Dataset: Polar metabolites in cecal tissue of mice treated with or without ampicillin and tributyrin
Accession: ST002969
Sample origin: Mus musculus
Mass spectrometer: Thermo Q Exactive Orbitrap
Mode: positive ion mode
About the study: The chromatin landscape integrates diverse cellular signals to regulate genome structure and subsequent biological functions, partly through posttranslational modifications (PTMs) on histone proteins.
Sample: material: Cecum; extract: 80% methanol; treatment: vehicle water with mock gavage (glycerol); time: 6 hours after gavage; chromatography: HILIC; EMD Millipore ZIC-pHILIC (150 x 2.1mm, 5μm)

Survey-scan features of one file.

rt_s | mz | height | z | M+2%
437 | 178.072 | 4.0e4 | - | -
437 | 94.065 | 4.0e4 | - | -
437 | 119.035 | 3.8e4 | - | -
438 | 548.317 | 9.7e4 | - | -
438 | 562.332 | 6.2e4 | - | -
439 | 72.980 | 2.4e5 | - | -
439 | 110.060 | 8.8e4 | - | -
439 | 100.050 | 4.6e4 | - | -
439 | 196.080 | 4.2e4 | - | -
439 | 332.186 | 4.0e4 | - | -
439 | 230.175 | 3.8e4 | - | -
439 | 97.040 | 3.6e4 | - | -
440 | 463.161 | 2.1e5 | 1 | -
440 | 677.297 | 9.7e4 | - | -
440 | 515.208 | 7.9e4 | - | -
441 | 215.103 | 1.5e5 | - | -
441 | 83.085 | 9.8e4 | - | -
441 | 247.108 | 7.4e4 | - | -
441 | 117.066 | 6.6e4 | - | -
441 | 325.154 | 5.7e4 | - | -
441 | 258.108 | 5.6e4 | - | -
441 | 125.107 | 5.1e4 | - | -
441 | 101.107 | 4.2e4 | - | -
441 | 265.111 | 3.6e4 | - | -
441 | 568.314 | 6.0e4 | - | -
443 | 368.137 | 2.3e5 | - | -
443 | 186.076 | 1.1e5 | - | -
443 | 227.125 | 1.0e5 | - | -
443 | 367.141 | 5.3e4 | - | -
443 | 168.065 | 4.0e4 | - | -
443 | 676.294 | 2.9e5 | - | -
443 | 678.291 | 5.5e4 | - | -
443 | 455.185 | 5.4e4 | - | -
443 | 692.268 | 4.3e4 | - | -
445 | 327.175 | 5.3e4 | - | -
445 | 200.165 | 4.6e4 | - | -
445 | 710.321 | 2.2e5 | 1 | 14
445 | 593.186 | 1.4e5 | 1 | 12
445 | 589.245 | 1.4e5 | 1 | -
445 | 569.322 | 5.7e4 | - | -
445 | 592.190 | 4.8e4 | - | -
445 | 576.311 | 4.5e4 | - | -
447 | 90.091 | 4.9e5 | - | -
447 | 115.063 | 2.3e5 | - | -
447 | 107.070 | 5.1e4 | - | -
447 | 160.133 | 4.0e4 | - | -
447 | 117.138 | 3.6e4 | - | -
447 | 482.183 | 5.5e4 | - | -
449 | 130.159 | 4.9e5 | - | -
449 | 196.064 | 1.1e5 | - | -
449 | 210.114 | 8.5e4 | - | -
449 | 276.181 | 7.7e4 | - | -
449 | 193.088 | 5.2e4 | - | -
449 | 88.050 | 4.3e4 | - | -
449 | 172.043 | 3.9e4 | - | -
449 | 556.283 | 2.7e5 | 1 | -
450 | 55.054 | 1.4e5 | - | -
450 | 257.113 | 7.7e4 | - | -
450 | 96.044 | 7.1e4 | - | -
450 | 98.096 | 5.9e4 | - | -
451 | 777.391 | 2.3e5 | 1 | 15
451 | 769.394 | 5.9e4 | - | -
451 | 483.178 | 5.3e4 | - | -
451 | 684.306 | 5.0e4 | - | -
451 | 671.338 | 4.3e4 | - | -
452 | 83.085 | 5.8e5 | - | -
452 | 145.133 | 8.5e4 | - | -
452 | 157.097 | 5.9e4 | - | -
452 | 152.047 | 5.4e4 | - | -
452 | 124.039 | 5.3e4 | - | -
452 | 98.060 | 5.0e4 | - | -
453 | 632.323 | 4.2e4 | - | -
453 | 581.322 | 3.9e4 | - | -
454 | 267.174 | 3.2e5 | - | -
454 | 105.066 | 7.1e4 | - | -
454 | 207.159 | 5.6e4 | - | -
454 | 656.310 | 5.5e4 | - | -
454 | 792.911 | 4.0e4 | - | -
456 | 222.009 | 1.3e5 | - | -
456 | 60.081 | 9.1e4 | - | -
456 | 321.221 | 6.7e4 | - | -
456 | 393.225 | 5.0e4 | - | -
456 | 126.022 | 5.0e4 | - | -
456 | 62.060 | 4.2e4 | - | -
456 | 447.228 | 2.3e5 | - | -
458 | 123.010 | 1.2e5 | - | -
458 | 245.102 | 6.8e4 | - | -
458 | 129.066 | 4.2e4 | - | -
458 | 792.415 | 1.1e5 | - | -
460 | 72.981 | 4.5e5 | - | -
460 | 222.225 | 1.3e5 | - | -
460 | 447.215 | 1.7e5 | - | -
460 | 835.441 | 7.2e4 | - | -
460 | 461.198 | 6.7e4 | - | -
460 | 791.913 | 6.4e4 | - | -
460 | 443.527 | 5.8e4 | - | -
461 | 239.143 | 5.1e5 | - | -
461 | 196.133 | 3.4e5 | - | -
461 | 98.096 | 1.6e5 | - | -
461 | 112.112 | 5.8e4 | - | -
462 | 460.247 | 1.0e5 | - | -
462 | 613.329 | 8.9e4 | - | -
463 | 138.055 | 2.4e5 | - | -
463 | 58.065 | 9.1e4 | - | -
463 | 169.133 | 8.4e4 | - | -
463 | 309.184 | 7.8e4 | - | -
463 | 85.028 | 5.7e4 | - | -
463 | 689.313 | 1.2e5 | - | -
465 | 153.139 | 5.4e5 | - | -
465 | 433.204 | 3.7e5 | 1 | -
465 | 392.221 | 1.9e5 | - | -
465 | 415.193 | 9.7e4 | - | -
465 | 197.137 | 5.5e4 | - | -
465 | 84.089 | 5.0e4 | - | -
465 | 110.060 | 4.4e4 | - | -
465 | 654.311 | 3.1e5 | 1 | -
465 | 834.438 | 1.6e5 | - | -
465 | 482.183 | 7.5e4 | - | -
465 | 709.390 | 6.7e4 | - | -
465 | 806.569 | 4.4e4 | - | -
465 | 718.538 | 4.1e4 | - | -
465 | 836.437 | 3.7e4 | - | -
467 | 276.180 | 1.7e5 | - | -
467 | 326.183 | 1.5e5 | - | -
467 | 146.027 | 5.7e4 | - | -
467 | 268.177 | 5.5e4 | - | -
467 | 767.395 | 3.4e5 | 1 | -
467 | 683.307 | 7.9e4 | 1 | -
467 | 636.301 | 6.1e4 | 1 | -
467 | 788.544 | 3.9e4 | - | -
469 | 146.118 | 4.9e5 | - | -
469 | 282.148 | 1.4e5 | - | -
469 | 184.118 | 6.5e4 | - | -
469 | 100.039 | 4.4e4 | - | -
469 | 256.165 | 4.0e4 | - | -
469 | 274.165 | 3.8e4 | - | -
469 | 702.288 | 4.6e5 | 1 | 21
469 | 481.180 | 3.4e5 | - | -
469 | 483.177 | 6.1e4 | 1 | -
469 | 790.561 | 4.0e4 | - | -
471 | 166.072 | 2.9e5 | - | -
471 | 139.098 | 2.4e5 | - | -
471 | 124.039 | 1.7e5 | - | -
471 | 411.216 | 1.2e5 | - | -
471 | 247.075 | 4.4e4 | - | -
471 | 708.297 | 3.7e4 | - | -
472 | 244.098 | 5.4e5 | 1 | -
472 | 209.102 | 3.7e5 | 1 | -
472 | 226.129 | 1.1e5 | - | -
472 | 126.066 | 9.2e4 | - | -
472 | 327.175 | 4.8e4 | - | -
472 | 147.121 | 4.0e4 | - | -
473 | 676.294 | 5.2e5 | 1 | 16
473 | 658.283 | 6.6e4 | 1 | -
473 | 692.268 | 6.4e4 | 1 | -
474 | 149.082 | 2.0e5 | 1 | -
474 | 174.149 | 1.3e5 | - | -
474 | 189.073 | 9.7e4 | - | -
474 | 195.123 | 7.6e4 | - | -
474 | 393.224 | 3.8e4 | - | -
474 | 137.065 | 3.6e4 | - | -
475 | 455.186 | 1.3e5 | 1 | 9
475 | 471.159 | 4.4e4 | - | -
476 | 102.066 | 4.4e5 | - | -
476 | 103.086 | 4.9e4 | - | -
477 | 666.274 | 7.5e4 | 1 | 15
477 | 746.481 | 7.3e4 | 1 | 12
478 | 88.112 | 2.0e5 | - | -
478 | 129.102 | 1.6e5 | - | -
478 | 120.102 | 1.5e5 | - | -
478 | 63.044 | 8.4e4 | - | -
478 | 231.084 | 6.2e4 | - | -
478 | 87.055 | 3.7e4 | - | -
478 | 366.140 | 3.6e4 | - | -
480 | 219.135 | 3.8e4 | - | -
482 | 139.098 | 3.2e5 | - | -
482 | 113.034 | 7.8e4 | - | -
484 | 62.037 | 2.7e5 | - | -
484 | 158.092 | 7.9e4 | - | -
484 | 84.081 | 7.6e4 | - | -
484 | 252.049 | 5.0e4 | - | -
484 | 251.054 | 4.7e4 | - | -
484 | 81.045 | 4.4e4 | - | -
484 | 141.066 | 4.0e4 | - | -
486 | 85.028 | 1.2e5 | - | -
486 | 171.149 | 7.1e4 | - | -
488 | 127.123 | 7.6e4 | - | -
488 | 57.034 | 5.5e4 | - | -
488 | 365.120 | 5.0e4 | - | -
488 | 94.065 | 4.8e4 | - | -
488 | 235.080 | 4.0e4 | - | -
488 | 137.071 | 3.6e4 | - | -
490 | 125.107 | 4.4e4 | - | -
492 | 124.039 | 1.9e5 | - | -
492 | 226.082 | 9.5e4 | - | -
494 | 229.155 | 3.7e5 | 1 | -
494 | 174.112 | 9.5e4 | - | -
494 | 219.134 | 5.8e4 | - | -
494 | 131.118 | 5.7e4 | - | -
495 | 72.981 | 2.4e5 | - | -
495 | 156.102 | 1.5e5 | - | -
495 | 115.086 | 9.6e4 | - | -
495 | 171.186 | 8.7e4 | - | -
495 | 181.010 | 8.5e4 | - | -
495 | 231.134 | 5.9e4 | - | -
495 | 252.109 | 5.8e4 | - | -
495 | 241.106 | 4.3e4 | - | -
495 | 145.097 | 4.3e4 | - | -
495 | 339.345 | 3.8e4 | - | -
495 | 168.077 | 3.7e4 | - | -
497 | 182.104 | 2.5e5 | - | -
497 | 136.993 | 5.6e4 | - | -
497 | 218.102 | 4.0e4 | - | -
497 | 87.044 | 3.7e4 | - | -
499 | 72.982 | 2.5e5 | - | -
499 | 176.005 | 2.0e5 | - | -
499 | 187.144 | 3.8e4 | - | -
501 | 83.060 | 3.0e5 | - | -
501 | 307.151 | 2.2e5 | - | -
501 | 178.072 | 1.8e5 | - | -
501 | 311.040 | 1.8e5 | - | -
501 | 191.164 | 1.5e5 | - | -
501 | 236.150 | 6.7e4 | - | -
501 | 110.071 | 6.2e4 | - | -
501 | 265.112 | 5.9e4 | - | -
501 | 126.055 | 5.8e4 | - | -
501 | 124.059 | 5.6e4 | - | -
501 | 109.076 | 5.5e4 | - | -
501 | 269.161 | 4.5e4 | - | -
501 | 154.061 | 4.2e4 | - | -
501 | 169.061 | 3.8e4 | - | -
501 | 173.117 | 3.7e4 | - | -
503 | 79.021 | 4.1e5 | - | -
503 | 177.000 | 2.8e5 | - | -
503 | 200.054 | 2.2e5 | - | -
503 | 58.065 | 2.1e5 | - | -
503 | 128.070 | 1.3e5 | - | -
503 | 160.097 | 9.6e4 | - | -
503 | 188.128 | 8.7e4 | - | -
503 | 196.984 | 7.3e4 | - | -
503 | 175.999 | 6.7e4 | - | -
503 | 84.044 | 6.3e4 | - | -
503 | 160.025 | 5.9e4 | - | -
503 | 70.065 | 5.7e4 | - | -
503 | 98.060 | 5.5e4 | - | -
503 | 173.137 | 4.8e4 | - | -
503 | 188.092 | 4.7e4 | - | -
503 | 207.159 | 4.6e4 | - | -
503 | 154.086 | 4.3e4 | - | -
503 | 180.102 | 4.0e4 | - | -
503 | 280.263 | 3.9e4 | - | -
503 | 187.108 | 3.7e4 | - | -
505 | 125.071 | 1.6e5 | - | -
505 | 139.052 | 8.4e4 | - | -
505 | 116.107 | 7.7e4 | - | -
505 | 98.071 | 7.2e4 | - | -
505 | 217.118 | 5.9e4 | - | -
505 | 200.164 | 5.4e4 | - | -
505 | 130.123 | 4.8e4 | - | -
505 | 141.066 | 4.8e4 | - | -
505 | 279.134 | 4.1e4 | - | -
505 | 214.180 | 3.8e4 | - | -
505 | 290.269 | 3.7e4 | - | -
507 | 203.103 | 9.1e4 | - | -
507 | 122.081 | 7.7e4 | - | -
507 | 189.123 | 7.4e4 | - | -
507 | 159.113 | 6.4e4 | - | -
507 | 142.123 | 6.0e4 | - | -
507 | 186.112 | 5.8e4 | - | -
507 | 157.097 | 5.5e4 | - | -
507 | 193.134 | 4.8e4 | - | -
507 | 106.075 | 4.8e4 | - | -
507 | 212.164 | 3.9e4 | - | -
507 | 149.023 | 3.8e4 | - | -
507 | 187.144 | 3.8e4 | - | -
507 | 423.183 | 3.7e4 | - | -
507 | 503.119 | 4.2e4 | 1 | 7
509 | 194.118 | 2.4e5 | - | -
509 | 112.087 | 1.6e5 | - | -
509 | 298.115 | 1.5e5 | - | -
509 | 126.055 | 6.4e4 | - | -
509 | 166.072 | 5.6e4 | - | -
509 | 169.134 | 4.2e4 | - | -
509 | 228.123 | 3.9e4 | - | -
509 | 156.077 | 3.7e4 | - | -
511 | 144.982 | 4.1e5 | - | -
511 | 163.133 | 2.8e5 | - | -
511 | 140.070 | 1.4e5 | - | -
511 | 210.076 | 1.3e5 | - | -
511 | 226.180 | 1.2e5 | - | -
511 | 114.055 | 1.1e5 | - | -
511 | 168.096 | 9.0e4 | - | -
511 | 108.048 | 7.5e4 | - | -
511 | 168.066 | 5.7e4 | - | -
511 | 191.081 | 5.7e4 | - | -
511 | 146.056 | 5.0e4 | - | -
511 | 97.076 | 4.6e4 | - | -
511 | 259.129 | 3.9e4 | - | -
511 | 129.102 | 3.8e4 | - | -
513 | 164.092 | 1.8e5 | - | -
513 | 200.128 | 1.3e5 | - | -
513 | 84.055 | 6.5e4 | - | -
513 | 151.144 | 6.1e4 | - | -
513 | 143.118 | 5.7e4 | - | -
513 | 105.110 | 3.7e4 | - | -
513 | 216.159 | 3.5e4 | - | -
515 | 176.092 | 3.9e5 | 1 | -
515 | 200.176 | 1.5e5 | - | -
515 | 139.123 | 1.3e5 | - | -
515 | 59.073 | 1.2e5 | - | -
515 | 192.065 | 9.8e4 | - | -
515 | 160.133 | 9.4e4 | - | -
515 | 133.105 | 7.3e4 | - | -
515 | 256.165 | 7.0e4 | - | -
515 | 85.051 | 4.1e4 | - | -
515 | 186.149 | 4.1e4 | - | -
515 | 75.055 | 3.6e4 | - | -
517 | 134.081 | 5.2e5 | 1 | -
517 | 146.081 | 1.3e5 | - | -
517 | 116.143 | 1.2e5 | - | -
517 | 276.180 | 8.3e4 | - | -
517 | 155.081 | 5.8e4 | - | -
519 | 146.980 | 2.1e5 | - | -
519 | 207.080 | 1.4e5 | - | -
519 | 148.060 | 6.8e4 | - | -
519 | 215.139 | 6.6e4 | - | -
519 | 80.049 | 5.2e4 | - | -
520 | 106.086 | 2.5e5 | - | -
520 | 155.118 | 6.6e4 | - | -
522 | 213.098 | 5.4e5 | - | -
522 | 140.071 | 3.0e5 | - | -
522 | 139.123 | 2.3e5 | - | -
522 | 72.981 | 1.3e5 | - | -
522 | 277.199 | 9.0e4 | - | -
522 | 186.076 | 8.8e4 | - | -
522 | 182.118 | 5.7e4 | - | -
522 | 298.097 | 5.2e4 | - | -
522 | 164.074 | 4.5e4 | - | -
522 | 210.124 | 3.9e4 | - | -
522 | 94.065 | 3.9e4 | - | -
522 | 215.094 | 3.7e4 | - | -
524 | 85.028 | 1.8e5 | - | -
524 | 117.102 | 8.1e4 | - | -
524 | 342.202 | 7.4e4 | - | -
524 | 105.067 | 4.1e4 | - | -
526 | 158.081 | 1.1e5 | - | -
526 | 202.118 | 6.0e4 | - | -
526 | 109.101 | 6.0e4 | - | -
526 | 257.149 | 5.1e4 | - | -
526 | 78.956 | 4.4e4 | - | -
526 | 245.150 | 4.3e4 | - | -
528 | 106.086 | 2.3e5 | - | -
528 | 136.112 | 2.0e5 | - | -
528 | 315.158 | 1.2e5 | - | -
528 | 155.107 | 1.0e5 | - | -
528 | 130.050 | 5.9e4 | - | -
528 | 260.149 | 4.4e4 | - | -
528 | 132.065 | 4.3e4 | - | -
528 | 76.039 | 3.7e4 | - | -
530 | 276.196 | 4.4e5 | - | -
530 | 114.091 | 4.0e5 | - | -
530 | 214.091 | 3.2e5 | - | -
530 | 135.102 | 2.4e5 | - | -
530 | 59.073 | 2.0e5 | - | -
530 | 228.098 | 1.9e5 | - | -
530 | 338.342 | 1.6e5 | - | -
530 | 144.048 | 1.6e5 | - | -
530 | 95.060 | 1.5e5 | - | -
530 | 252.049 | 9.8e4 | - | -
530 | 144.066 | 8.7e4 | - | -
530 | 232.118 | 8.7e4 | - | -
530 | 277.095 | 7.6e4 | - | -
530 | 107.070 | 7.3e4 | - | -
530 | 87.055 | 6.9e4 | - | -
530 | 101.107 | 6.9e4 | - | -
530 | 89.060 | 6.4e4 | - | -
530 | 278.223 | 6.2e4 | - | -
530 | 210.087 | 5.9e4 | - | -
530 | 168.077 | 5.0e4 | - | -
530 | 117.066 | 4.7e4 | - | -
530 | 184.133 | 4.1e4 | - | -
532 | 90.091 | 5.7e5 | - | -
532 | 184.064 | 3.6e5 | - | -
532 | 74.096 | 2.9e5 | - | -
532 | 157.170 | 2.8e5 | - | -
532 | 88.050 | 1.3e5 | - | -
532 | 103.086 | 1.2e5 | - | -
532 | 140.082 | 1.1e5 | - | -
532 | 64.016 | 6.5e4 | - | -
532 | 222.149 | 4.7e4 | - | -
532 | 182.190 | 3.6e4 | - | -
534 | 59.061 | 4.2e5 | - | -
534 | 72.981 | 4.2e5 | - | -
534 | 149.082 | 3.1e5 | - | -
534 | 139.098 | 2.2e5 | - | -
534 | 244.191 | 1.6e5 | - | -
534 | 129.138 | 1.5e5 | - | -
534 | 228.196 | 1.5e5 | - | -
534 | 222.020 | 1.0e5 | - | -
534 | 142.086 | 8.1e4 | - | -
